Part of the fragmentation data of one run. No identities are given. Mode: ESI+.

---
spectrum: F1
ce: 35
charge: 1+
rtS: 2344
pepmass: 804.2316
masses: [229.0327,258.1637,259.1187,260.0316,268.2008,269.1338,286.0805,287.0949,288.1152,289.0995,301.1318,302.1340,303.1378,304.0953]
heights: [100,283,203,164,104,141,1010,793,573,186,9999,9628,6821,2754]

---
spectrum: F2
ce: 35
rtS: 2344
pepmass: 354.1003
masses: [144.1057,150.1188,154.0777,162.8324,169.8771,182.0730,189.1319,190.8975,201.0880,203.2569,213.2527,219.2242,264.2337,265.8253,267.0114,268.1058,273.3149,279.7620,292.1223,293.9508,294.9974,304.3049,306.1837,308.3555,317.0289,317.9673,321.2436,322.1335,324.2893,326.0215,336.1359,337.0908,340.2451]
heights: [233,820,831,303,279,184,914,381,687,400,520,449,1396,472,663,448,989,6391,954,818,256,546,424,1006,328,5258,949,2035,950,400,9999,1680,798]

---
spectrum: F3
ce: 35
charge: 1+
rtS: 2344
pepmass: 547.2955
masses: [205.0160,241.0093,317.3288,335.0457,345.0277,347.3371,361.1584,367.2188,371.2493,381.1171,385.2240,415.1045,426.2925,427.2567,433.2918,438.8712,441.2457,442.8558,445.4370,457.2073,465.4603,466.4865,475.1978,487.1469,488.2165,489.2812,495.1995,499.4155,501.0499,503.0065,511.2883,517.4865,522.3698,528.7565,529.3958,530.4907]
heights: [349,447,538,437,313,633,508,644,4279,426,3791,1247,491,2076,365,360,584,665,360,3974,1343,541,347,9999,1394,352,347,737,960,458,1200,339,307,2040,6025,380]

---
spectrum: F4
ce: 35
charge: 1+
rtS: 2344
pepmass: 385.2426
masses: [131.0471,132.9990,147.0630,175.1223,177.0812,190.9790,204.8877,207.2142,208.0170,220.9908,223.0655,230.8170,251.0449,252.9543,259.0915,265.0418,271.1139,275.1312,290.2071,297.3016,300.9723,309.0052,311.3828,321.0941,322.0948,324.7567,325.3812,327.3247,339.0861,341.1639,357.0931,358.3579,367.1282,370.1117,371.3838,377.1284]
heights: [737,8539,9999,395,6083,4106,366,528,330,2246,1904,295,607,1612,448,881,716,387,495,4870,295,970,394,840,276,807,773,1614,1042,4365,1460,308,4516,1324,374,615]

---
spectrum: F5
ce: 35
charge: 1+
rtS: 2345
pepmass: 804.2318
masses: [231.1635,257.0591,258.0934,259.1264,260.1313,268.1091,269.1624,270.0931,286.0741,287.1641,288.0839,289.1455,301.0815,302.0762,303.1416,304.1245]
heights: [124,131,204,384,103,111,131,108,1117,934,673,197,9901,9999,7260,2392]

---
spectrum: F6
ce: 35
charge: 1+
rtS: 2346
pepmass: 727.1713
masses: [302.2695,303.1444,317.0692,318.0650,341.3300,359.1219,360.1859,461.1552,462.2229,478.4921,479.1753,480.1046,503.2164,504.2111,510.9551,522.0699,530.1064,547.1082,548.2043,565.0125,566.0563,607.2731,709.6098]
heights: [392,113,9999,7489,199,783,901,145,259,331,5932,6313,152,110,111,134,167,531,1183,1130,1914,102,180]

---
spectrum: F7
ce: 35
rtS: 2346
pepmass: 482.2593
masses: [136.0566,197.0281,227.2813,238.0304,245.2064,260.0670,267.0373,272.9341,274.1853,294.9086,296.7974,300.1777,302.3184,303.1852,318.1714,320.0021,342.0851,351.0346,352.3246,353.4122,362.2151,407.3952,410.0840,415.2831,436.2359,437.3211,438.1862,439.2394,439.9590,446.3824,447.3086,450.5046,453.4746,464.1864,465.1172,473.6645]
heights: [336,308,423,813,312,947,392,336,531,509,398,2015,252,263,3198,1810,295,278,776,298,528,471,546,350,364,268,4650,834,507,2607,398,899,796,9999,1255,913]

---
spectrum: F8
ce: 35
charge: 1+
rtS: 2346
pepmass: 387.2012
masses: [121.0117,127.0644,138.9480,147.0507,167.1634,179.1306,184.7865,188.9504,193.0665,207.0709,210.9418,213.0903,225.1523,226.0971,232.2415,241.1372,267.1468,281.0244,283.2782,301.1594,309.2935,321.1563,323.3124,325.3235,326.2062,327.2320,329.2684,331.1989,341.0620,343.2088,351.3346,355.4298,363.2320,365.2616,369.2259,370.1783]
heights: [198,204,406,165,2340,226,286,257,240,782,881,386,9999,262,447,749,211,266,485,211,359,800,402,269,266,319,612,253,695,518,174,315,234,268,4538,517]

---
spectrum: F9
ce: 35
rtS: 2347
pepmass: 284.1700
masses: [94.9672,108.9565,156.9792,238.0392,247.2563,248.1230,265.3018,267.1700,270.0540]
heights: [105,146,116,101,174,135,141,9999,314]

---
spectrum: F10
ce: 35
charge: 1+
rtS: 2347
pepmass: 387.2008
masses: [138.9625,162.8171,167.0084,185.0530,196.8150,206.9008,225.1609,241.1161,243.1727,244.0594,251.1698,267.0858,288.2722,296.8539,301.0113,306.3401,315.2687,339.3474,341.1995,343.1575,344.2239,355.0475,369.2718,369.8912,378.9102]
heights: [579,230,470,1977,255,936,9999,401,370,216,115,421,399,540,140,100,164,277,494,388,112,807,2617,171,593]

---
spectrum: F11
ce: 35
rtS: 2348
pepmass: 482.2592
masses: [169.0386,178.1488,185.2296,207.9865,258.9221,260.1760,266.8801,273.9646,295.1689,296.0038,300.0759,302.1027,314.9786,318.0329,320.1437,333.1245,350.4189,352.8115,357.0004,379.3631,384.0951,394.3095,416.3279,428.8886,434.3477,436.1087,438.2097,445.4445,446.4467,447.1468,456.9675,464.2790,465.2167,468.3480,469.9429,472.7808]
heights: [413,498,413,347,409,1031,1805,1103,1952,904,1600,674,963,3484,1150,1636,411,796,423,428,697,368,464,1260,525,954,2361,1549,8983,1305,440,9999,515,442,1878,1142]

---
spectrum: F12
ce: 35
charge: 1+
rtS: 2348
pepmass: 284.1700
masses: [248.2924,267.0044,270.0365]
heights: [101,9999,105]

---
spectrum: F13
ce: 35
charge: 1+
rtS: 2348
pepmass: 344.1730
masses: [121.0818,131.1680,135.0560,137.8814,147.0544,153.0388,164.0375,165.0301,180.0340,182.1020,212.2613,218.0626,225.7779,242.0814,245.2812,256.1516,270.0621,280.1570,281.0672,282.2829,283.0874,285.1715,291.1447,298.0381,299.2868,303.2529,308.7377,314.0513,316.0014,322.7731,325.6583,326.2703,327.2078,328.1902,330.0453,334.6754]
heights: [526,374,382,382,6410,371,807,5195,646,2152,403,781,372,410,353,398,347,1159,838,724,522,950,434,2253,995,1395,1256,496,2214,591,460,5873,9999,1276,728,1067]

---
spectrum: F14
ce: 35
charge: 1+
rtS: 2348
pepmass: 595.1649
masses: [271.1167,433.0878,457.1288,475.0347,499.1771,511.1101,523.1479,529.1848,541.2419,559.1028,577.0693]
heights: [2373,9999,627,369,117,258,104,280,143,613,2104]

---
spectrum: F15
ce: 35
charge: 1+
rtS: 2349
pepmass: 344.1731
masses: [143.9635,147.0231,152.1992,164.0795,165.0603,172.9442,179.9452,182.0792,199.0489,203.0747,210.9854,222.1782,222.9339,230.0796,237.1986,240.1417,244.0898,250.2346,264.1353,277.2241,279.7664,281.0700,298.2239,299.3550,300.1246,300.9349,302.0574,308.2032,309.0974,313.7493,316.6728,326.0490,327.1929,328.3252,329.1357,335.1550]
heights: [170,6611,293,1147,4438,153,1459,310,236,479,170,426,241,416,223,655,399,257,1041,307,602,1448,5517,470,275,455,548,1589,498,206,753,6840,9999,348,716,4382]

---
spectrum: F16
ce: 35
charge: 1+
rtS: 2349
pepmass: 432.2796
masses: [415.1547]
heights: [9999]

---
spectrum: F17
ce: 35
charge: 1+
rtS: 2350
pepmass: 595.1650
masses: [271.0426,433.1241,457.1261,475.1509,481.0197,499.1934,511.1576,523.2040,529.0338,541.1240,559.2187,577.0779]
heights: [2175,9999,1057,300,138,189,320,153,366,221,726,3159]

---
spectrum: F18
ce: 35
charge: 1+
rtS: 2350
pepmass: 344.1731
masses: [120.9450,137.0317,144.9535,162.8530,164.9541,166.1388,166.9940,183.0515,184.0034,292.7916,327.1361,328.1622,328.9361]
heights: [119,110,149,319,232,211,583,137,141,469,203,1083,9999]

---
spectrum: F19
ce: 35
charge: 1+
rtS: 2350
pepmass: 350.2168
masses: [304.2585,332.1227,333.1798]
heights: [125,9999,108]

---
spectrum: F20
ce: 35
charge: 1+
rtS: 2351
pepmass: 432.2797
masses: [415.2163]
heights: [9999]

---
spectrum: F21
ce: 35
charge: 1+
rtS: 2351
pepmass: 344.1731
masses: [121.0377,137.1701,145.0164,162.9550,165.0058,166.0531,166.9775,182.9710,184.0714,292.8528,300.3617,310.9699,327.3170,328.4005,329.0191]
heights: [114,123,166,502,326,163,1155,217,100,502,115,111,403,3293,9999]

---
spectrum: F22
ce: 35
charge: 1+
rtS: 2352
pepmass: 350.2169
masses: [304.1599,332.1113]
heights: [131,9999]

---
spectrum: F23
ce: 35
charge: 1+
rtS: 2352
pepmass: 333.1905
masses: [106.9835,109.1200,115.0174,118.9906,126.9896,135.0932,144.8274,146.9745,149.0205,159.0591,160.9244,162.9543,171.1431,173.1433,176.9694,181.0779,187.1169,193.0213,201.1001,204.9027,210.9853,225.0743,229.1356,231.1423,241.1851,243.1326,249.0213,261.2240,267.1462,271.0536,279.1621,287.2809,289.2982,297.0435,301.2132,315.0653]
heights: [201,204,159,244,393,1217,1092,253,193,476,147,475,646,236,186,157,256,642,178,140,385,352,2009,379,200,808,322,1328,222,256,4936,513,562,6254,165,9999]

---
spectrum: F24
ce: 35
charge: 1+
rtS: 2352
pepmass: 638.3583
masses: [234.8865,251.2168,295.2801,383.3293,385.2275,459.1348,491.0425,620.4246]
heights: [100,134,189,105,1527,9999,527,121]

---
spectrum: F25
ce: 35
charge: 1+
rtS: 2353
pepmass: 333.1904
masses: [97.0637,109.0181,126.9769,134.9863,147.1402,149.0817,162.9314,165.1447,173.0410,177.2027,189.1543,193.1232,195.0590,200.9618,205.1712,207.0772,210.8913,215.2002,225.1387,229.0623,231.1349,233.2400,236.9687,243.1515,249.0424,251.0586,261.0894,266.9944,271.0670,273.2244,279.1883,284.2333,289.2532,297.0048,315.1109,324.0176]
heights: [176,230,508,2668,207,255,673,297,293,229,265,404,186,384,214,258,290,168,233,1433,308,454,237,1505,375,166,2228,169,171,171,5522,197,280,7802,9999,328]

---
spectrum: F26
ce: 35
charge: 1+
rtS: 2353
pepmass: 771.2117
masses: [229.0414,230.1353,257.0767,258.1544,268.0789,271.1465,286.1554,301.0686]
heights: [318,159,200,389,222,356,743,9999]

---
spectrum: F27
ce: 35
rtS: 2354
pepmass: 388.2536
masses: [297.1776,371.1701]
heights: [145,9999]

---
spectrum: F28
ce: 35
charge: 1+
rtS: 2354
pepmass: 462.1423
masses: [176.9995,178.0482,179.0686,211.0819,213.0240,282.8562,300.1371,373.1808,415.6512,416.3102,417.4030,443.3839,444.2885]
heights: [103,136,152,1964,337,208,9999,200,361,1145,151,109,372]

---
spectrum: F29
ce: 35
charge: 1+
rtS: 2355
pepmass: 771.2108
masses: [229.0352,230.0985,257.0801,258.1509,268.0597,271.1628,285.2415,286.1320,301.0664]
heights: [269,127,227,321,191,175,165,752,9999]

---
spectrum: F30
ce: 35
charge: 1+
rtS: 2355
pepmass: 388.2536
masses: [297.2315,371.1666]
heights: [209,9999]

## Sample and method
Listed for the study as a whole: Petroselinum crispum, blank sample
Acquired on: LTQ-FT (Thermo Fisher Scientific)
Sample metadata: tissue: shoot; organism: Petroselinum crispum; treatment: greenhouse grown; cultivar: Paramount
Study: LC-MS analysis of parsley
Accession: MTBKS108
